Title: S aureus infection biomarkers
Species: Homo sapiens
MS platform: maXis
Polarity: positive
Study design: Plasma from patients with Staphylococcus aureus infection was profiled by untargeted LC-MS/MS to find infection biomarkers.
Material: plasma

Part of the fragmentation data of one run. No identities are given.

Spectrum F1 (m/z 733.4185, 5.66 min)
97.0292  33; 120.0809  34; 129.1046  54; 159.0773  50; 167.1021  28; 180.0636  27; 180.1021  1000; 181.1060  134; 184.0748  292; 195.1473  76; 205.0955  38; 206.0838  35; 207.0933  428; 208.0957  74; 250.1312  38; 252.0966  29; 313.1558  120; 314.1635  71; 363.2215  32; 365.1582  29; 365.2310  49; 366.2288  29; 367.2493  46; 368.1263  31; 389.2282  41; 390.2368  61; 391.1972  27; 391.2502  35; 396.1376  27; 401.2349  59; 402.2329  52; 429.2446  428; 430.2423  207; 456.1360  30; 539.1935  32; 555.0978  34

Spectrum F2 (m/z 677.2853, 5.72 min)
120.0795  48; 136.0768  57; 184.0717  102; 187.0865  51; 188.0698  99; 215.0831  63; 217.0996  62; 232.0817  47; 233.0920  97; 255.1160  96; 281.0893  57; 285.1233  58; 288.1293  51; 299.1404  252; 301.1184  50; 305.1180  49; 311.1373  72; 313.1557  1000; 314.1576  264; 315.0947  84; 315.1339  125; 315.1619  98; 316.1455  63; 327.1376  45; 327.1735  62; 329.1116  198; 329.1523  253; 330.1161  55; 331.1277  54; 341.1148  52; 363.1528  70; 413.1698  48; 437.1963  389; 438.1927  88; 455.1867  89; 527.2254  129

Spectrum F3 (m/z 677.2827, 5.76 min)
184.0720  29; 188.0711  73; 255.1110  26; 269.0891  20; 299.1397  167; 300.1412  35; 313.0859  21; 313.1552  1000; 314.1592  186; 315.0977  36; 315.1316  45; 329.1127  48; 329.1476  32; 501.3560  64

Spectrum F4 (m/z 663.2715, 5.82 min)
184.0725  156; 188.0715  206; 189.1026  59; 190.0858  57; 191.1173  54; 205.0998  102; 229.0980  84; 231.1140  223; 232.1153  56; 233.0933  124; 255.1144  310; 256.1184  87; 269.0923  56; 283.1094  184; 284.1176  88; 299.1397  900; 300.1417  111; 301.1179  115; 301.1492  99; 302.1273  59; 313.1555  1000; 314.1570  180; 315.1007  177; 315.1354  366; 316.1376  121; 329.1495  160; 333.1437  91; 341.1136  116; 373.1395  115; 455.1827  81; 457.2020  69; 513.2189  55; 527.2289  111; 528.2363  54; 545.2441  99; 661.2867  93

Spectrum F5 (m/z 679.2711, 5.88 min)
141.0912  55; 162.0550  42; 184.0741  50; 187.0869  58; 188.0705  334; 189.0739  40; 205.0971  75; 232.0865  65; 233.0919  205; 255.1130  80; 256.1224  37; 269.0944  70; 269.1277  123; 283.1053  55; 284.1154  60; 291.1003  71; 297.0866  57; 297.1237  112; 299.1397  135; 301.1559  193; 313.1539  517; 314.1566  88; 315.0980  381; 315.1338  140; 316.1017  68; 316.1369  82; 329.1488  1000; 330.1524  212; 333.1106  56; 347.1604  44; 455.1815  132; 473.1908  87; 500.3455  46; 501.3537  52; 543.2239  104; 544.2241  52

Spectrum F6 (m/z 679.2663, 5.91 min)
141.0901  47; 162.0554  62; 172.0768  51; 184.0733  83; 187.0889  77; 188.0705  289; 205.0979  139; 215.0805  63; 229.0971  50; 232.0831  54; 233.0914  299; 255.1139  82; 269.0924  52; 269.1298  131; 270.1330  41; 291.0988  82; 297.0898  53; 297.1245  104; 299.1401  48; 301.1570  229; 302.1577  46; 313.1548  460; 314.1582  103; 315.0995  550; 316.1003  95; 329.1496  1000; 330.1528  210; 333.1096  90; 355.1295  47; 455.1801  43; 457.1764  45; 511.1986  48; 542.2145  65; 543.2265  137; 544.2145  91; 601.2321  69

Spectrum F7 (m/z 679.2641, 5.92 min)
162.0554  77; 172.0760  58; 184.0738  56; 187.0865  101; 188.0709  237; 189.0744  43; 189.1013  52; 205.0983  140; 215.0815  54; 215.1186  54; 229.0955  63; 232.0850  65; 233.0917  281; 234.0932  52; 255.1112  76; 269.0946  70; 269.1291  107; 291.0979  79; 297.0901  56; 297.1234  123; 299.1392  66; 301.1552  221; 302.1564  49; 311.1398  43; 313.1540  567; 314.1580  123; 315.0981  537; 316.1025  87; 329.1499  1000; 330.1534  177; 333.1110  70; 457.1680  50; 542.2168  56; 543.2283  178; 544.2224  75; 601.2241  64

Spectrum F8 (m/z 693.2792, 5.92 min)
115.0401  70; 141.0893  25; 161.0720  23; 162.0576  25; 162.0902  23; 172.0763  36; 184.0735  34; 187.0877  29; 188.0705  194; 189.0770  25; 205.0972  46; 215.1159  25; 227.1165  24; 232.0839  23; 233.0923  99; 241.0967  23; 255.1142  47; 256.1161  22; 269.0924  69; 269.1297  132; 286.1324  36; 297.0893  41; 297.1239  115; 298.1305  26; 301.1545  161; 302.1549  26; 305.1123  46; 311.1359  22; 329.1154  563; 329.1494  1000; 330.1199  108; 330.1519  208; 331.1567  31; 347.1237  55; 471.1791  38; 544.2277  20

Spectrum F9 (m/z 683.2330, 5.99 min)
160.0416  48; 184.0732  253; 188.0806  48; 205.0969  65; 211.0599  180; 227.0847  49; 227.1172  49; 233.0909  59; 234.0922  51; 243.1145  48; 254.0670  447; 255.0740  145; 284.1225  48; 297.1249  57; 301.1611  52; 313.1536  53; 315.1125  65; 315.1608  90; 327.0975  66; 329.1498  138; 330.1540  113; 336.1102  82; 337.1239  76; 347.1697  47; 351.1292  67; 352.1783  50; 376.1324  58; 458.1945  58; 479.1438  1000; 480.1458  169; 481.1591  48; 564.2031  55; 565.1907  48; 622.0266  170; 623.2101  80; 683.2322  551

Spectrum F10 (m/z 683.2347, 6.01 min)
120.0809  55; 184.0744  426; 211.0591  167; 227.0799  88; 233.0894  67; 250.0711  62; 252.1410  59; 254.0672  698; 277.1183  77; 299.1505  57; 315.1114  107; 316.1049  106; 329.1491  107; 330.1558  163; 331.1643  139; 337.1180  67; 338.1282  155; 351.1528  93; 351.1832  156; 352.1388  68; 352.1725  69; 371.2150  89; 379.1820  56; 383.1560  83; 397.2572  74; 462.1597  82; 479.1453  1000; 480.1030  86; 480.1459  246; 481.1544  64; 523.1920  65; 543.2264  67; 622.0262  83; 623.2104  143; 681.2997  64; 683.2380  672

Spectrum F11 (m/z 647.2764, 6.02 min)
164.0730  54; 184.0701  184; 188.0709  152; 190.0874  59; 230.0807  41; 233.0888  89; 255.1154  286; 256.1151  45; 269.1337  49; 283.1065  165; 285.1272  49; 285.1552  55; 287.1312  58; 299.1382  419; 300.1451  113; 301.1213  107; 311.1382  98; 312.1518  64; 313.1533  1000; 314.1595  276; 315.0912  118; 315.1360  137; 316.1385  66; 327.1343  50; 333.1408  44; 335.1466  55; 337.1093  52; 341.1511  79; 342.1523  61; 411.1509  42; 425.1737  93; 441.1679  107; 443.1826  154; 473.3208  49; 527.2340  80; 645.2593  98

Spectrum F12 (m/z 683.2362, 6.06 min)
184.0726  69; 187.1070  24; 211.0580  116; 212.0623  25; 254.0664  761; 255.0678  73; 256.0744  25; 284.0689  32; 292.0747  38; 309.0797  28; 313.1618  36; 327.0993  88; 329.1524  60; 330.1544  41; 331.1579  26; 335.1135  27; 335.1331  34; 336.1136  68; 337.1195  54; 338.1297  50; 351.1318  158; 352.1416  32; 355.0954  33; 356.1414  25; 371.2166  29; 378.1128  24; 435.1428  29; 479.0697  36; 479.1449  1000; 480.1475  235; 565.2073  41; 579.2170  40; 622.0430  39; 623.2159  75; 624.2139  37; 683.2349  688
